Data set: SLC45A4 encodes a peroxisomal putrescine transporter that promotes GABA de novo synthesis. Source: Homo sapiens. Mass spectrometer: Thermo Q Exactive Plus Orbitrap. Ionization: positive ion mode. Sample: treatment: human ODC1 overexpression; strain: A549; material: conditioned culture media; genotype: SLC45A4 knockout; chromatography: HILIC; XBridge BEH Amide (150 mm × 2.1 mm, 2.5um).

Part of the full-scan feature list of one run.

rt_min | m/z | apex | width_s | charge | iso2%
0.05 | 87.092 | 1.5e5 | 4 | - | -
0.12 | 184.003 | 7.5e4 | 60 | - | -
0.12 | 225.029 | 5.6e4 | 16 | - | -
0.38 | 554.906 | 1.2e5 | 4 | - | -
0.47 | 537.879 | 8.8e4 | 4 | - | -
0.62 | 571.932 | 2.4e5 | 2 | - | -
0.65 | 474.291 | 4.2e4 | 19 | - | -
0.68 | 537.878 | 1.5e5 | 2 | - | -
0.77 | 537.878 | 2.4e5 | 1 | - | -
0.77 | 578.906 | 2.1e5 | 3 | - | -
0.79 | 578.906 | 2.0e5 | 1 | - | -
0.79 | 552.910 | 1.6e5 | 5 | - | -
0.80 | 201.976 | 4.9e4 | 56 | - | -
0.82 | 552.911 | 2.2e5 | 3 | - | -
0.87 | 224.128 | 4.1e4 | 67 | - | -
0.91 | 275.110 | 4.8e4 | 70 | - | -
0.91 | 535.883 | 2.1e5 | 2 | - | -
0.91 | 214.988 | 1.7e5 | 2 | - | -
0.91 | 576.910 | 1.5e5 | 2 | - | -
0.91 | 595.935 | 1.1e5 | 2 | - | -
0.91 | 588.959 | 1.0e5 | 6 | - | -
0.91 | 591.937 | 6.9e4 | 2 | - | -
0.91 | 574.912 | 5.1e4 | 4 | - | -
0.91 | 610.932 | 4.7e4 | 4 | - | -
0.91 | 216.028 | 4.4e4 | 41 | - | -
0.91 | 650.396 | 4.1e4 | 6 | - | -
0.95 | 201.997 | 4.3e4 | 41 | - | -
0.96 | 393.298 | 3.9e4 | 61 | - | -
1.13 | 256.014 | 5.8e4 | 15 | - | -
1.13 | 508.319 | 5.5e4 | 6 | - | -
1.13 | 539.883 | 4.3e4 | 4 | - | -
1.15 | 198.185 | 7.8e4 | 10 | - | -
1.16 | 191.143 | 4.5e4 | 5 | - | -
1.17 | 209.154 | 1.2e5 | 7 | - | -
1.17 | 173.133 | 6.0e4 | 4 | - | -
1.17 | 490.345 | 4.7e4 | 4 | - | -
1.17 | 492.324 | 1.8e5 | 5 | - | -
1.17 | 408.308 | 1.7e5 | 5 | - | -
1.17 | 502.317 | 6.9e4 | 6 | - | -
1.17 | 384.347 | 5.8e4 | 5 | - | -
